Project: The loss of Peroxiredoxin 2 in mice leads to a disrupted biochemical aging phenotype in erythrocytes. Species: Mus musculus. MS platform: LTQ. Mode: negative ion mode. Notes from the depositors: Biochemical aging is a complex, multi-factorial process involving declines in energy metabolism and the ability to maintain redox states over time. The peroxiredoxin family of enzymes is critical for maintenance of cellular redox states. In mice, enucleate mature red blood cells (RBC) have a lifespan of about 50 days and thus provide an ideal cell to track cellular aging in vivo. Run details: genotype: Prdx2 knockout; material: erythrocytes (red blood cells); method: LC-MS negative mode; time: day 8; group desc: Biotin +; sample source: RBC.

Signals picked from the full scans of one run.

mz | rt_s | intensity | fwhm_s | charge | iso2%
244.6 | 7 | 1.2e3 | 3 | - | -
244.3 | 9 | 1.1e3 | 3 | - | -
247.1 | 9 | 1.1e3 | 9 | - | -
311.2 | 9 | 9.4e2 | 10 | - | -
206.2 | 12 | 1.1e3 | 25 | - | -
262.8 | 13 | 1.0e3 | 4 | - | -
228.3 | 14 | 1.9e3 | 10 | - | -
246.5 | 15 | 1.6e3 | 14 | - | -
351.2 | 15 | 1.2e3 | 6 | - | -
244.5 | 19 | 1.5e3 | 6 | - | -
261.2 | 19 | 1.1e3 | 11 | - | -
252.5 | 20 | 1.0e3 | 4 | - | -
316.6 | 23 | 2.2e3 | 28 | - | -
271.2 | 24 | 1.2e3 | 9 | - | -
259.2 | 26 | 9.4e2 | 4 | - | -
264.2 | 27 | 9.4e2 | 7 | - | -
372.6 | 28 | 1.1e3 | 10 | - | -
295.1 | 28 | 1.0e3 | 9 | - | -
244.5 | 30 | 1.2e3 | 4 | - | -
300.3 | 30 | 1.1e3 | 8 | - | -
261.0 | 31 | 1.3e3 | 8 | - | -
301.1 | 31 | 1.1e3 | 4 | - | -
333.6 | 31 | 1.1e3 | 8 | - | -
329.0 | 32 | 1.0e3 | 22 | - | -
286.9 | 32 | 2.0e3 | 4 | - | -
568.8 | 32 | 1.0e3 | 3 | - | -
324.9 | 33 | 1.3e3 | 4 | 1 | -
823.1 | 33 | 1.1e3 | 3 | 1 | -
552.9 | 33 | 9.9e2 | 2 | - | -
399.1 | 33 | 1.3e3 | 4 | - | -
351.4 | 33 | 1.1e3 | 3 | - | -
309.0 | 33 | 5.1e3 | 3 | - | -
604.8 | 33 | 3.3e3 | 2 | 1 | -
120.3 | 33 | 3.2e3 | 2 | - | -
274.2 | 33 | 1.3e3 | 4 | - | -
344.9 | 33 | 1.2e3 | 3 | - | -
474.1 | 33 | 1.2e3 | 4 | 1 | -
220.3 | 33 | 1.1e3 | 2 | - | -
432.8 | 34 | 8.6e3 | 2 | - | -
154.1 | 34 | 3.4e3 | 4 | - | -
